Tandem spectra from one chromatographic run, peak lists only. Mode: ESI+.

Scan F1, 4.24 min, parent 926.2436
{(923.010, 66)|(922.077, 16)|(922.011, 100)|(872.622, 14)|(843.108, 14)|(810.333, 13)|(779.417, 15)|(724.398, 13)|(646.335, 12)|(633.355, 14)|(632.338, 39)|(594.316, 20)|(438.231, 23)|(318.143, 13)}

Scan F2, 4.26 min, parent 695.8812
{(563.804, 24)|(527.281, 47)|(429.220, 15)|(428.216, 73)|(393.250, 48)|(358.178, 24)|(357.175, 100)|(329.184, 28)|(315.166, 14)|(265.153, 52)|(258.107, 90)|(240.097, 36)|(166.083, 26)|(129.103, 26)}

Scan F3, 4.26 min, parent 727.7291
{(725.845, 21)|(713.698, 12)|(701.156, 15)|(700.896, 11)|(665.353, 11)|(641.349, 12)|(531.315, 11)|(461.220, 14)|(453.235, 24)|(426.205, 12)|(330.169, 20)|(325.186, 12)|(215.134, 46)|(187.144, 100)}

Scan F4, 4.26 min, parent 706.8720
{(706.873, 100)|(699.386, 13)|(624.357, 28)|(613.842, 16)|(564.316, 14)|(428.215, 30)|(393.243, 28)|(358.177, 17)|(357.177, 37)|(329.178, 16)|(266.157, 13)|(258.106, 40)|(240.095, 15)|(129.099, 19)}

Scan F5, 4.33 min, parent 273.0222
{(241.047, 4)|(240.049, 32)|(239.059, 23)|(238.054, 100)|(237.046, 3)|(230.082, 3)|(204.088, 15)|(203.082, 56)|(202.124, 7)|(202.076, 95)|(193.041, 4)|(148.028, 4)|(132.971, 4)|(128.060, 4)}

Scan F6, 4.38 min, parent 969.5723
{(969.575, 100)|(754.368, 7)|(744.419, 9)|(743.406, 52)|(703.343, 9)|(702.337, 15)|(698.367, 9)|(548.292, 12)|(547.287, 93)|(507.689, 8)|(423.290, 12)|(309.159, 8)|(279.137, 14)|(197.130, 15)}

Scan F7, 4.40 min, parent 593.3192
{(593.325, 23)|(587.322, 13)|(513.770, 16)|(487.015, 12)|(399.260, 12)|(398.178, 13)|(390.199, 15)|(348.197, 15)|(278.122, 17)|(277.117, 100)|(250.123, 11)|(249.121, 52)|(132.103, 23)|(120.081, 29)}

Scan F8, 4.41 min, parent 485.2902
{(457.426, 17)|(429.203, 65)|(428.692, 100)|(393.086, 19)|(374.186, 17)|(372.156, 21)|(365.224, 25)|(354.145, 19)|(349.146, 29)|(298.144, 17)|(203.119, 37)|(199.181, 44)|(110.073, 18)|(104.051, 21)}

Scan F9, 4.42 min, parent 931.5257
{(931.527, 80)|(800.434, 32)|(783.418, 19)|(782.420, 55)|(745.425, 31)|(688.346, 18)|(687.345, 46)|(669.339, 32)|(559.347, 53)|(543.293, 19)|(486.268, 42)|(374.189, 24)|(373.187, 100)|(159.090, 32)}

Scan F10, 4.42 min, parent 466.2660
{(373.185, 61)|(369.202, 13)|(315.165, 15)|(300.170, 21)|(297.157, 20)|(272.174, 50)|(245.187, 21)|(187.105, 20)|(187.083, 14)|(160.094, 19)|(159.112, 68)|(159.091, 100)|(132.100, 21)|(86.094, 26)}

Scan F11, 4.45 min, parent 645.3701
{(645.370, 100)|(643.795, 10)|(611.530, 9)|(605.967, 10)|(589.363, 10)|(531.284, 10)|(367.199, 9)|(299.137, 24)|(298.206, 9)|(292.161, 11)|(229.153, 32)|(188.101, 9)|(181.055, 10)|(137.079, 9)}

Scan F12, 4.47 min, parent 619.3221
{(614.343, 29)|(605.838, 28)|(573.521, 34)|(540.011, 69)|(538.979, 30)|(477.984, 55)|(326.132, 29)|(302.155, 59)|(300.150, 27)|(268.992, 32)|(205.095, 37)|(201.121, 30)|(159.083, 32)|(120.078, 100)}

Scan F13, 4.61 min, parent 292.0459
{(240.051, 24)|(239.055, 20)|(238.053, 79)|(203.083, 15)|(202.078, 34)|(161.975, 7)|(160.971, 32)|(159.977, 16)|(158.976, 100)|(130.071, 8)|(129.066, 8)|(124.006, 9)|(122.997, 22)|(103.051, 9)}

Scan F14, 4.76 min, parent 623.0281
{(623.032, 100)|(540.002, 51)|(477.992, 37)|(475.996, 28)|(425.330, 27)|(415.963, 31)|(377.207, 31)|(349.965, 41)|(310.995, 28)|(275.040, 36)|(229.091, 35)|(173.086, 29)|(159.089, 34)|(106.043, 27)}

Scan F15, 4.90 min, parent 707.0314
{(650.623, 12)|(644.008, 20)|(632.328, 11)|(624.707, 11)|(584.289, 15)|(582.995, 15)|(402.738, 16)|(373.190, 12)|(345.161, 26)|(302.149, 10)|(246.091, 19)|(230.162, 12)|(229.152, 100)|(218.098, 12)}

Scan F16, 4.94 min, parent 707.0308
{(705.041, 5)|(658.327, 4)|(620.860, 4)|(373.189, 11)|(345.152, 21)|(302.146, 6)|(300.189, 5)|(277.034, 5)|(246.088, 19)|(230.155, 14)|(229.153, 100)|(218.095, 10)|(201.071, 4)|(170.085, 5)}

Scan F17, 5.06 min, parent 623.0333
{(623.024, 98)|(559.551, 36)|(558.014, 61)|(540.005, 72)|(476.007, 45)|(429.225, 32)|(392.229, 31)|(277.034, 85)|(276.044, 41)|(275.041, 100)|(260.106, 38)|(160.974, 66)|(120.084, 41)|(103.052, 37)}

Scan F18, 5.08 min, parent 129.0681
{(127.052, 77)|(126.045, 69)|(116.056, 30)|(104.058, 17)|(103.051, 46)|(102.046, 100)|(78.044, 31)}

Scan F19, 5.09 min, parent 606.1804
{(560.204, 4)|(538.389, 4)|(516.208, 5)|(435.313, 5)|(432.776, 5)|(277.035, 23)|(276.043, 22)|(275.038, 100)|(271.004, 4)|(268.142, 5)|(160.972, 8)|(158.974, 28)|(129.070, 9)|(86.095, 5)}

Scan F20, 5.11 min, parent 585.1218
{(370.807, 4)|(279.048, 5)|(278.037, 7)|(277.035, 64)|(276.043, 15)|(275.038, 100)|(240.069, 4)|(214.042, 3)|(162.974, 4)|(160.972, 11)|(158.976, 36)|(157.107, 4)|(129.068, 17)|(91.050, 7)}

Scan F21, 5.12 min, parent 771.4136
{(771.410, 100)|(697.693, 9)|(695.063, 10)|(693.340, 8)|(665.057, 13)|(626.909, 8)|(422.227, 8)|(397.212, 10)|(368.903, 8)|(323.135, 8)|(277.032, 22)|(214.078, 10)|(201.120, 9)|(184.075, 9)}

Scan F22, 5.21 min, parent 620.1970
{(540.067, 16)|(540.007, 37)|(501.962, 16)|(478.015, 18)|(455.988, 29)|(277.037, 36)|(276.047, 29)|(275.037, 100)|(268.133, 18)|(232.978, 18)|(158.976, 67)|(140.079, 18)|(136.077, 23)|(115.974, 24)}

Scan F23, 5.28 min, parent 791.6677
{(791.656, 7)|(789.232, 10)|(769.873, 8)|(766.424, 8)|(749.448, 12)|(607.553, 17)|(606.547, 41)|(605.549, 100)|(604.533, 32)|(603.543, 16)|(378.850, 7)|(352.279, 7)|(184.071, 20)|(175.091, 7)}

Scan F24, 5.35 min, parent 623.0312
{(623.029, 100)|(558.019, 30)|(540.005, 67)|(501.974, 33)|(478.004, 37)|(475.993, 38)|(455.979, 31)|(415.985, 48)|(351.962, 30)|(350.952, 27)|(346.697, 27)|(280.123, 26)|(243.103, 24)|(136.073, 26)}

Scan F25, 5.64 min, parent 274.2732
{(274.275, 100)|(256.259, 16)|(230.246, 18)|(212.237, 15)|(166.972, 7)|(160.969, 8)|(158.976, 15)|(156.076, 8)|(154.940, 8)|(141.096, 9)|(137.060, 7)|(128.061, 9)|(106.084, 17)|(98.025, 10)}

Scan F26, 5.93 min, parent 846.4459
{(605.267, 8)|(438.196, 16)|(437.192, 100)|(432.231, 8)|(416.214, 16)|(415.212, 56)|(295.955, 8)|(295.123, 9)|(281.143, 17)|(214.082, 7)|(209.098, 7)|(136.075, 11)|(135.079, 13)|(119.083, 16)}

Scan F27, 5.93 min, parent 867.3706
{(778.389, 4)|(748.554, 4)|(646.290, 4)|(623.836, 5)|(605.552, 7)|(560.298, 5)|(455.176, 12)|(454.166, 23)|(453.167, 100)|(438.192, 4)|(437.185, 6)|(391.158, 4)|(248.240, 4)|(136.079, 6)}

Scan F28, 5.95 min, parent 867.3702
{(766.807, 4)|(605.543, 6)|(455.257, 3)|(455.163, 12)|(454.168, 15)|(453.167, 100)|(453.098, 4)|(438.200, 4)|(437.195, 8)|(301.129, 4)|(281.145, 3)|(184.071, 7)|(183.154, 3)|(119.085, 3)}

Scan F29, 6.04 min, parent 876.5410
{(842.491, 10)|(513.272, 10)|(484.324, 10)|(463.352, 17)|(462.341, 100)|(445.333, 13)|(444.333, 49)|(438.200, 11)|(437.189, 35)|(426.326, 13)|(325.188, 10)|(283.280, 27)|(282.278, 53)|(264.264, 25)}

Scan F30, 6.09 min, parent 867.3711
{(605.545, 2)|(604.543, 1)|(603.537, 1)|(456.172, 2)|(455.165, 11)|(454.170, 30)|(453.167, 100)|(437.189, 2)}

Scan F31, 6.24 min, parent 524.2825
{(459.231, 9)|(385.270, 11)|(383.256, 9)|(361.274, 10)|(341.297, 8)|(339.288, 24)|(292.024, 8)|(281.142, 11)|(234.920, 8)|(185.074, 13)|(184.073, 100)|(136.930, 7)|(109.099, 10)|(95.080, 9)}

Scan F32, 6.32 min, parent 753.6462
{(751.531, 17)|(750.536, 17)|(613.550, 26)|(610.528, 22)|(609.531, 17)|(392.296, 30)|(390.278, 30)|(389.303, 23)|(363.288, 22)|(362.283, 16)|(361.271, 100)|(343.197, 17)|(283.124, 21)|(136.073, 31)}

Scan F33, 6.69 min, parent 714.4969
{(706.148, 8)|(577.514, 5)|(354.199, 5)|(340.290, 8)|(339.292, 26)|(337.271, 11)|(322.215, 6)|(300.285, 7)|(283.285, 7)|(282.277, 34)|(219.102, 8)|(184.073, 100)|(129.099, 6)|(109.061, 6)}

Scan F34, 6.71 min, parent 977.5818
{(739.246, 10)|(518.324, 13)|(497.343, 18)|(496.341, 83)|(456.292, 10)|(455.292, 38)|(454.291, 100)|(438.299, 7)|(436.279, 19)|(339.288, 33)|(314.277, 10)|(313.271, 29)|(184.076, 8)|(104.105, 17)}

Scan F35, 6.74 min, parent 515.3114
{(515.308, 8)|(491.184, 3)|(478.334, 5)|(460.248, 10)|(459.320, 3)|(459.247, 100)|(449.198, 3)|(341.301, 3)|(340.295, 3)|(313.273, 6)|(248.933, 3)|(146.983, 4)|(105.105, 4)|(104.104, 25)}

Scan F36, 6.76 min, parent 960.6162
{(544.332, 2)|(518.322, 1)|(482.319, 2)|(481.310, 17)|(480.307, 43)|(462.300, 2)|(341.304, 4)|(340.294, 24)|(339.362, 1)|(339.289, 100)|(216.062, 2)|(198.051, 2)}

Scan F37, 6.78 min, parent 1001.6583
{(727.575, 1)|(545.339, 2)|(544.332, 6)|(524.359, 5)|(524.268, 2)|(523.361, 20)|(522.505, 1)|(522.355, 100)|(518.323, 2)|(504.350, 2)|(480.304, 4)|(340.292, 1)|(339.291, 8)|(184.073, 54)}

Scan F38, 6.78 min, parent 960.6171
{(560.302, 4)|(549.179, 4)|(545.338, 7)|(544.332, 32)|(541.336, 5)|(522.358, 12)|(482.327, 4)|(481.308, 10)|(480.306, 29)|(341.295, 8)|(340.290, 14)|(339.289, 100)|(184.071, 7)|(104.094, 4)}

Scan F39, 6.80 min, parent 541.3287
{(541.334, 21)|(486.266, 13)|(485.264, 100)|(398.220, 6)|(391.767, 6)|(340.287, 12)|(339.288, 27)|(337.108, 6)|(240.098, 8)|(184.071, 6)|(164.989, 9)|(146.982, 15)|(121.098, 6)|(104.104, 9)}

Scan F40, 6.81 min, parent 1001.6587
{(999.935, 7)|(782.389, 9)|(773.583, 10)|(544.337, 21)|(523.357, 33)|(522.354, 100)|(480.337, 7)|(442.251, 8)|(366.142, 7)|(339.288, 17)|(185.077, 9)|(184.072, 59)|(104.105, 10)|(95.080, 8)}

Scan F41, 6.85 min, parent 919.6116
{(733.437, 9)|(656.562, 8)|(504.342, 15)|(483.366, 18)|(482.356, 84)|(481.307, 27)|(480.305, 100)|(462.295, 17)|(440.312, 60)|(438.299, 22)|(422.298, 8)|(397.268, 25)|(339.286, 22)|(97.097, 8)}

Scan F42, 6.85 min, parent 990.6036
{(776.895, 8)|(504.341, 14)|(484.372, 9)|(483.375, 12)|(482.362, 100)|(482.315, 10)|(481.312, 46)|(480.307, 92)|(462.294, 23)|(419.252, 14)|(340.296, 9)|(339.288, 51)|(216.070, 10)|(104.105, 8)}

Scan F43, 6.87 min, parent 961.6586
{(524.356, 4)|(523.354, 29)|(522.352, 100)|(505.347, 4)|(484.361, 4)|(483.362, 19)|(482.359, 71)|(481.309, 6)|(480.310, 19)|(389.307, 4)|(340.291, 5)|(339.286, 14)|(184.073, 7)|(104.104, 8)}

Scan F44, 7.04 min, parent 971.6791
{(706.457, 3)|(630.607, 4)|(510.358, 11)|(509.378, 27)|(508.373, 100)|(508.300, 4)|(507.335, 3)|(506.350, 5)|(506.322, 5)|(465.312, 4)|(464.316, 5)|(412.076, 3)|(265.275, 3)|(104.109, 6)}

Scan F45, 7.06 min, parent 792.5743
{(608.559, 4)|(607.555, 15)|(606.553, 40)|(605.547, 100)|(604.537, 9)|(603.533, 7)|(352.286, 6)|(341.305, 7)|(339.288, 7)|(265.251, 4)|(247.240, 3)|(184.072, 91)|(137.133, 3)|(95.083, 5)}

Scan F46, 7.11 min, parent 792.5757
{(733.513, 3)|(608.561, 3)|(607.559, 12)|(606.551, 56)|(605.549, 100)|(604.535, 7)|(603.535, 7)|(352.287, 7)|(341.300, 4)|(339.288, 4)|(265.256, 6)|(186.075, 4)|(185.076, 6)|(184.072, 83)}

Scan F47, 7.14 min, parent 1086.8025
{(825.464, 3)|(793.863, 3)|(792.578, 5)|(771.602, 3)|(770.614, 3)|(768.567, 17)|(767.573, 66)|(766.570, 100)|(708.514, 3)|(707.491, 9)|(623.312, 13)|(487.295, 3)|(486.292, 6)|(332.299, 3)}

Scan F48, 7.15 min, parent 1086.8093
{(1084.733, 2)|(1029.138, 2)|(792.589, 2)|(783.565, 2)|(770.598, 4)|(770.555, 2)|(769.583, 7)|(768.584, 17)|(767.575, 46)|(766.571, 100)|(741.564, 2)|(708.505, 5)|(707.499, 9)|(623.308, 2)}

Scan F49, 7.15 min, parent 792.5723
{(733.518, 4)|(607.558, 14)|(606.553, 45)|(605.550, 100)|(604.537, 10)|(603.532, 9)|(352.282, 7)|(341.304, 7)|(339.289, 5)|(267.264, 5)|(265.248, 3)|(186.079, 4)|(185.076, 9)|(184.071, 67)}

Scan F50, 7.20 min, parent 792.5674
{(734.525, 3)|(608.564, 3)|(607.557, 10)|(606.551, 60)|(605.550, 100)|(604.539, 12)|(603.547, 5)|(352.284, 4)|(341.302, 4)|(339.288, 4)|(267.268, 6)|(265.252, 5)|(185.077, 9)|(184.072, 87)}

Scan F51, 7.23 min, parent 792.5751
{(792.571, 4)|(788.609, 3)|(735.521, 4)|(607.556, 8)|(606.551, 45)|(605.548, 100)|(604.536, 9)|(603.531, 7)|(352.282, 4)|(341.306, 4)|(339.289, 3)|(265.252, 7)|(185.074, 10)|(184.072, 76)}

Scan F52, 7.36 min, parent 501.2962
{(477.231, 2)|(462.265, 4)|(461.261, 100)|(443.251, 12)|(361.270, 4)|(342.302, 2)|(341.304, 11)|(308.946, 2)|(262.118, 3)|(216.058, 2)|(203.177, 2)|(195.002, 3)|(154.090, 2)|(139.106, 2)}

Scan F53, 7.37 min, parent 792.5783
{(792.586, 6)|(733.509, 5)|(607.556, 7)|(606.550, 47)|(605.549, 88)|(604.535, 8)|(603.531, 7)|(352.283, 8)|(342.303, 3)|(339.287, 5)|(265.251, 3)|(186.076, 3)|(185.077, 5)|(184.073, 100)}

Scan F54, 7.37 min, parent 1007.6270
{(546.338, 2)|(526.374, 5)|(526.316, 3)|(526.284, 3)|(525.374, 27)|(524.370, 100)|(507.359, 2)|(506.358, 2)|(483.322, 6)|(482.324, 26)|(464.311, 8)|(341.305, 5)|(184.073, 6)|(104.104, 3)}

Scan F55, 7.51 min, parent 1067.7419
{(1067.744, 17)|(948.667, 7)|(827.832, 6)|(783.569, 6)|(768.576, 16)|(767.576, 33)|(766.835, 8)|(766.572, 100)|(755.521, 6)|(520.505, 10)|(468.339, 11)|(449.276, 6)|(184.073, 7)|(104.104, 6)}

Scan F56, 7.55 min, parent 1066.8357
{(836.622, 3)|(794.616, 4)|(782.585, 4)|(770.599, 4)|(769.592, 4)|(768.582, 24)|(767.575, 44)|(766.571, 100)|(764.558, 4)|(709.503, 3)|(707.490, 13)|(605.546, 4)|(520.503, 5)|(399.317, 3)}

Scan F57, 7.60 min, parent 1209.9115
{(766.574, 4)|(761.603, 3)|(748.564, 3)|(747.607, 7)|(746.587, 16)|(746.505, 9)|(745.593, 40)|(744.591, 100)|(742.574, 6)|(605.552, 5)|(603.535, 8)|(466.332, 7)|(448.312, 4)|(184.072, 26)}

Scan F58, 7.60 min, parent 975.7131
{(954.742, 6)|(897.037, 5)|(630.624, 17)|(624.436, 4)|(512.400, 6)|(511.393, 31)|(510.392, 100)|(510.290, 12)|(509.379, 17)|(508.377, 77)|(473.292, 4)|(466.330, 10)|(264.270, 18)|(104.104, 6)}

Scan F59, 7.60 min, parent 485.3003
{(449.322, 5)|(446.264, 4)|(445.267, 100)|(443.235, 3)|(427.260, 14)|(401.119, 4)|(364.971, 4)|(352.985, 3)|(294.321, 3)|(176.993, 6)|(169.089, 4)|(140.063, 5)|(125.140, 4)|(118.085, 4)}

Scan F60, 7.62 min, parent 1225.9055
{(792.577, 8)|(782.567, 15)|(762.594, 26)|(761.587, 65)|(760.580, 100)|(758.561, 10)|(718.566, 12)|(520.510, 11)|(511.383, 11)|(508.342, 11)|(367.174, 8)|(366.137, 53)|(184.076, 12)|(168.069, 9)}

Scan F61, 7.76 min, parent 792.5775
{(792.588, 2)|(788.612, 2)|(607.555, 6)|(606.554, 26)|(605.549, 63)|(604.535, 6)|(603.527, 3)|(352.279, 4)|(341.308, 3)|(339.285, 3)|(265.251, 4)|(185.075, 6)|(184.072, 100)|(135.116, 3)}

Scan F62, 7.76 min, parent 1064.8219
{(905.834, 4)|(792.590, 7)|(782.559, 6)|(770.605, 4)|(769.606, 6)|(768.579, 20)|(767.574, 50)|(766.570, 100)|(764.566, 6)|(708.503, 4)|(707.504, 7)|(603.518, 4)|(540.537, 5)|(332.121, 4)}

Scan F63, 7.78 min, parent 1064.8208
{(808.591, 4)|(769.581, 4)|(768.581, 18)|(767.576, 41)|(766.760, 3)|(766.571, 100)|(746.608, 3)|(746.567, 3)|(741.555, 3)|(708.493, 3)|(707.505, 9)|(520.503, 3)|(215.123, 3)|(204.083, 4)}

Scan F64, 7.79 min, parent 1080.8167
{(816.605, 6)|(808.596, 4)|(794.601, 7)|(790.597, 5)|(784.559, 10)|(784.208, 4)|(783.570, 22)|(782.564, 100)|(780.554, 6)|(767.574, 6)|(766.566, 16)|(611.552, 5)|(601.869, 5)|(184.074, 9)}

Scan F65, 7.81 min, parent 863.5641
{(606.555, 26)|(605.551, 54)|(604.539, 46)|(603.533, 100)|(601.516, 18)|(577.525, 7)|(437.128, 7)|(365.295, 7)|(339.284, 10)|(267.280, 9)|(265.249, 11)|(186.074, 8)|(184.070, 34)|(95.085, 9)}

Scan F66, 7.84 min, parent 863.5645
{(744.583, 10)|(657.227, 8)|(605.553, 42)|(604.533, 39)|(603.537, 100)|(602.529, 12)|(601.513, 22)|(520.508, 12)|(389.308, 11)|(286.005, 8)|(264.268, 20)|(184.072, 71)|(170.056, 7)|(96.088, 8)}

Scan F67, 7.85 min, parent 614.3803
{(521.506, 22)|(520.506, 77)|(504.514, 12)|(502.500, 22)|(490.487, 18)|(366.138, 26)|(265.268, 25)|(264.267, 100)|(204.085, 49)|(186.077, 40)|(184.073, 14)|(168.063, 68)|(139.057, 13)|(138.053, 65)}

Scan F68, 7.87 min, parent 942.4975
{(939.547, 9)|(844.625, 12)|(766.571, 10)|(740.552, 10)|(658.234, 10)|(657.235, 33)|(569.221, 9)|(521.509, 13)|(520.506, 36)|(367.141, 15)|(366.138, 100)|(292.102, 35)|(274.091, 25)|(204.083, 41)}

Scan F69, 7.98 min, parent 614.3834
{(521.518, 16)|(520.508, 77)|(504.513, 13)|(502.496, 27)|(366.140, 36)|(282.280, 11)|(265.270, 20)|(264.269, 100)|(204.086, 66)|(186.075, 17)|(169.068, 10)|(168.065, 69)|(139.055, 16)|(138.054, 69)}

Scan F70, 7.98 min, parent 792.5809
{(788.613, 4)|(735.527, 2)|(734.518, 1)|(607.559, 4)|(606.553, 20)|(605.551, 42)|(604.538, 5)|(603.538, 3)|(352.278, 2)|(339.293, 2)|(267.270, 1)|(265.249, 2)|(185.078, 5)|(184.073, 100)}

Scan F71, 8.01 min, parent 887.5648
{(884.742, 10)|(863.526, 11)|(630.548, 23)|(629.556, 45)|(628.537, 40)|(627.531, 100)|(626.487, 9)|(625.511, 10)|(605.580, 9)|(341.305, 26)|(289.249, 14)|(283.021, 31)|(227.177, 9)|(184.072, 34)}

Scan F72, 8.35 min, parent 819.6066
{(819.609, 9)|(816.630, 1)|(761.547, 3)|(760.531, 7)|(759.527, 17)|(757.509, 2)|(636.536, 3)|(635.533, 2)|(613.557, 3)|(186.077, 3)|(185.076, 7)|(184.113, 2)|(184.072, 100)|(146.978, 3)}

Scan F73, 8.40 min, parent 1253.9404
{(1250.730, 10)|(1249.726, 10)|(818.592, 8)|(808.580, 7)|(782.564, 10)|(772.608, 7)|(763.609, 6)|(762.608, 11)|(761.583, 38)|(760.583, 100)|(731.581, 7)|(549.288, 8)|(366.135, 10)|(184.074, 22)}

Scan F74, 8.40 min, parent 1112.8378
{(810.612, 7)|(785.581, 8)|(784.580, 15)|(783.565, 35)|(782.565, 100)|(760.578, 6)|(740.564, 6)|(714.590, 7)|(701.384, 7)|(673.351, 6)|(631.815, 6)|(480.452, 6)|(293.104, 6)|(184.072, 7)}

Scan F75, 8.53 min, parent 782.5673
{(782.567, 72)|(725.503, 5)|(724.496, 18)|(723.493, 46)|(601.512, 3)|(600.506, 14)|(599.501, 35)|(578.523, 7)|(577.519, 17)|(389.305, 3)|(185.074, 2)|(184.073, 100)|(164.992, 3)|(146.981, 36)}

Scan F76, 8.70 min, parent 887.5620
{(885.532, 14)|(770.589, 6)|(760.573, 9)|(630.559, 8)|(629.550, 29)|(628.542, 16)|(627.537, 27)|(342.311, 6)|(339.285, 6)|(283.014, 24)|(185.081, 10)|(184.072, 100)|(89.110, 8)|(86.104, 6)}

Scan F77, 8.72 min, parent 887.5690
{(828.550, 8)|(797.581, 12)|(630.552, 28)|(629.552, 34)|(628.532, 29)|(627.539, 34)|(625.593, 8)|(363.316, 9)|(295.166, 8)|(284.031, 17)|(283.024, 11)|(239.228, 9)|(185.086, 9)|(184.072, 100)}

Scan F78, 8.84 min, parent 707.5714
{(566.572, 2)|(564.548, 10)|(563.538, 15)|(364.284, 2)|(361.269, 4)|(340.288, 2)|(339.285, 2)|(186.094, 2)|(186.073, 3)|(185.076, 8)|(184.072, 100)|(177.999, 2)|(107.088, 2)|(95.085, 1)}

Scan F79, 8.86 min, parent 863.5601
{(678.563, 13)|(677.558, 17)|(605.553, 11)|(604.535, 17)|(603.538, 84)|(601.510, 22)|(478.331, 11)|(389.304, 26)|(308.294, 12)|(185.072, 23)|(184.072, 100)|(161.130, 15)|(137.131, 14)|(77.047, 10)}

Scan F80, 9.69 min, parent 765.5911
{(763.596, 11)|(762.590, 38)|(761.586, 40)|(710.518, 1)|(709.511, 5)|(707.496, 2)|(628.541, 1)|(627.532, 2)|(626.523, 2)|(625.518, 6)|(186.077, 5)|(185.075, 20)|(184.072, 100)}

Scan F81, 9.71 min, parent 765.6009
{(763.596, 15)|(762.591, 42)|(761.587, 44)|(760.579, 1)|(710.516, 2)|(709.511, 4)|(707.493, 1)|(628.535, 1)|(627.535, 4)|(626.524, 3)|(625.518, 6)|(186.076, 5)|(185.075, 17)|(184.072, 100)}

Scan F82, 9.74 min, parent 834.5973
{(834.599, 8)|(817.594, 7)|(816.576, 5)|(493.485, 12)|(492.479, 56)|(475.472, 8)|(474.469, 8)|(361.273, 10)|(282.280, 7)|(265.275, 6)|(264.267, 34)|(236.234, 21)|(185.076, 7)|(184.072, 100)}

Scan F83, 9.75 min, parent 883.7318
{(883.734, 4)|(881.741, 9)|(880.718, 11)|(879.681, 3)|(761.576, 2)|(747.603, 2)|(627.538, 2)|(365.290, 2)|(305.980, 2)|(187.083, 3)|(185.075, 15)|(184.124, 2)|(184.073, 100)|(124.996, 3)}

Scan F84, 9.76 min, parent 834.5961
{(834.599, 8)|(832.576, 8)|(817.593, 8)|(816.587, 12)|(493.484, 36)|(492.479, 92)|(474.466, 17)|(462.466, 7)|(361.270, 12)|(282.279, 8)|(265.270, 15)|(264.267, 69)|(236.236, 34)|(184.074, 100)}

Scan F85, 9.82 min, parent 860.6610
{(858.707, 8)|(857.729, 8)|(856.714, 6)|(718.633, 5)|(677.540, 6)|(604.545, 5)|(552.250, 5)|(387.276, 5)|(385.275, 13)|(186.071, 6)|(185.078, 6)|(184.072, 100)|(148.985, 5)|(146.980, 7)}

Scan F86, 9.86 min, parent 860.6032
{(857.714, 11)|(856.718, 9)|(843.648, 7)|(843.603, 9)|(842.602, 13)|(519.491, 28)|(518.490, 44)|(502.505, 6)|(500.484, 20)|(263.254, 6)|(262.252, 46)|(185.080, 10)|(184.072, 100)|(121.100, 6)}

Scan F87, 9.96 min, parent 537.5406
{(465.234, 9)|(406.955, 5)|(300.299, 6)|(299.311, 10)|(284.284, 8)|(282.277, 100)|(281.353, 9)|(281.295, 6)|(264.267, 11)|(254.280, 13)|(253.102, 10)|(130.068, 8)}

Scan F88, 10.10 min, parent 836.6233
{(836.615, 6)|(834.592, 10)|(778.526, 3)|(776.584, 4)|(653.545, 5)|(652.608, 4)|(652.539, 4)|(512.491, 3)|(474.374, 7)|(361.274, 6)|(288.233, 3)|(184.072, 100)|(146.979, 3)|(129.052, 3)}

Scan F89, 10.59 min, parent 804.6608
{(802.673, 3)|(750.502, 2)|(749.503, 14)|(747.484, 6)|(625.514, 8)|(624.495, 2)|(623.506, 6)|(446.329, 2)|(389.299, 3)|(385.277, 2)|(361.271, 4)|(185.076, 7)|(184.072, 100)|(146.981, 10)}

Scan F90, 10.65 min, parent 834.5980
{(834.602, 62)|(832.658, 25)|(777.528, 11)|(776.534, 19)|(775.527, 41)|(652.536, 20)|(651.529, 60)|(650.554, 8)|(630.553, 9)|(361.278, 10)|(185.073, 10)|(184.073, 100)|(146.982, 22)|(86.094, 8)}

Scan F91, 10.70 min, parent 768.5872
{(768.588, 13)|(766.572, 2)|(711.517, 1)|(710.515, 7)|(709.513, 16)|(707.500, 1)|(585.517, 2)|(564.542, 2)|(563.542, 6)|(185.075, 5)|(184.072, 100)|(164.009, 1)|(146.981, 6)|(124.998, 1)}

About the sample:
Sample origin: Homo sapiens
Instrument: maXis
Material: sputum
Extract: ethyl acetate and methanol
Clinical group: cystic fibrosis
Method: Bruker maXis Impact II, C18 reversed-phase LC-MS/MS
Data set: Longitudinal CF Sputum Samples
Tags: Cystic Fibrosis
